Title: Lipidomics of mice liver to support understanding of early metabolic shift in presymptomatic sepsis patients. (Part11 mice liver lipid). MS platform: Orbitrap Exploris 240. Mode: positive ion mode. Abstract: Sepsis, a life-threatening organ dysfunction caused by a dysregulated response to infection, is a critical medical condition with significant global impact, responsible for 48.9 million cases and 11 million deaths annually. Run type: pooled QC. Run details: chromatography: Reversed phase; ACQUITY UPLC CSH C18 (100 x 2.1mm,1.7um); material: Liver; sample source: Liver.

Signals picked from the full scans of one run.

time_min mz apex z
14.11 1155.183 6.5e5 -
14.11 1300.345 6.4e5 -
14.11 1195.313 6.3e5 1
14.11 1248.340 5.6e5 -
14.11 1228.221 5.3e5 -
14.11 1119.362 5.1e5 -
14.11 984.249 3.7e5 -
14.11 1307.290 3.4e5 -
14.11 1125.193 3.4e5 -
14.12 1024.341 2.5e6 1
14.12 1138.252 2.2e6 -
14.12 1354.253 2.1e6 1
14.12 708.512 1.9e6 1
14.12 1262.355 1.8e6 1
14.12 1143.270 1.5e6 -
14.12 608.598 1.2e6 1
14.12 630.580 9.5e5 -
14.12 1156.183 8.3e5 -
14.12 1229.221 6.8e5 1
14.12 590.587 6.0e5 -
14.12 982.250 5.2e5 -
14.12 1236.351 5.2e5 -
14.12 1353.245 4.7e5 -
14.12 1227.222 4.0e5 -
14.12 1011.167 3.8e5 -
14.12 779.589 3.7e5 -
14.12 1373.269 3.4e5 1
14.13 1140.213 1.3e6 -
14.13 1052.373 8.5e5 1
14.13 686.440 6.7e5 -
14.13 1038.353 5.2e5 -
14.13 1143.193 5.1e5 -
14.13 1213.257 5.0e5 -
14.13 1152.316 4.1e5 -
14.13 681.686 3.8e5 -
14.14 1477.244 1.5e6 -
14.14 798.681 4.9e5 -
14.14 820.664 4.6e5 -
14.14 1347.154 4.4e5 -
14.14 1018.239 4.3e5 -
